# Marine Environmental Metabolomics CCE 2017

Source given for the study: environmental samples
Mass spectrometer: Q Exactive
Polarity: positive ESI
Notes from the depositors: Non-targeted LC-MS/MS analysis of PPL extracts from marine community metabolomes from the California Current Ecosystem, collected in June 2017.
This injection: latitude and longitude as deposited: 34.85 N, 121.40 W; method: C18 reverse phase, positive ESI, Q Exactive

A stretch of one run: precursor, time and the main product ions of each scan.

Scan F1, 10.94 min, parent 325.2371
strong (>30%): 325.2385 275.2003 293.2105 95.0856 81.0701 113.0598 93.0699 247.2056
medium (5-30%): 229.1956 109.1011 121.1010 265.2160 107.0856 149.1328

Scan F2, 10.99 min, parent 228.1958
strong (>30%): 95.0855 175.1482 109.1012 81.0700 83.0857 193.1588
medium (5-30%): 97.1012 133.1012 119.0856 147.1168 228.1959 93.0699 151.1482 111.0805

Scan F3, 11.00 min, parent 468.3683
strong (>30%): 228.1961 196.1697
medium (5-30%): 436.3418 210.1855 242.2114 404.3165 95.0855 81.0700 182.1540 163.1483
weak (<5%): 228.2326 107.0856 259.1901 109.1012

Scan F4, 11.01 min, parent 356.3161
strong (>30%): 212.2010 228.1960 127.1118 175.1482 109.1012 95.0856 193.1588
medium (5-30%): 177.1639 97.1012 83.0857 195.1744 81.0700 111.1168 356.3165

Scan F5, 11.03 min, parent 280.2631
strong (>30%): 95.0856 263.2370 81.0701 280.2635 245.2262 109.1013 97.1013 83.0857 150.0270 149.0234 123.1170 135.1168 121.1012
medium (5-30%): 133.1013

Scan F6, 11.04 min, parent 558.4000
strong (>30%): 163.0728 177.0887
medium (5-30%): 207.0994 239.1254 450.3203 283.1497 374.2662
weak (<5%): 95.0857 192.0991 468.3297 81.0698 447.3478 301.1650 438.3201

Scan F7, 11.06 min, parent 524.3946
strong (>30%): 284.2217 524.3943 492.3684
medium (5-30%): 172.1699 98.0602 460.3407 81.0702 252.1956 95.0855 300.2180 154.1595 267.1956 266.2122 290.2126

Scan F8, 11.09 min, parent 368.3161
strong (>30%): 186.1491 154.1228
medium (5-30%): 109.1013
weak (<5%): 95.0856 137.0963 140.1073 119.0858 136.1125 200.1646 111.1169 91.0542

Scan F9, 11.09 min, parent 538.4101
strong (>30%): 506.3847 314.2320 364.3223 266.2111 474.3574 154.1593 172.1699
medium (5-30%): 95.0857 538.4153 111.0444 361.2145 81.0703 129.0546 249.1850

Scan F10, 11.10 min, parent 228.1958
strong (>30%): 95.0856 175.1483 109.1013 81.0700 83.0857 193.1589 97.1012
medium (5-30%): 133.1014 119.0856 147.1169 93.0700 228.1961 151.1479 211.1696

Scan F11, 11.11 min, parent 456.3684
strong (>30%): 229.1800 243.1957
medium (5-30%): 95.0856 81.0701 109.1014 117.0547 127.1120 85.1013 210.1860 172.1337 97.1013 228.1960 173.1174 99.0807

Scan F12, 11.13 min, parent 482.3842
strong (>30%): 242.2116 210.1855
medium (5-30%): 450.3585 418.3318 95.0857 163.1484 81.0701
weak (<5%): 109.1013 107.0856 241.1797 83.0857 259.1905 214.1802 182.1543
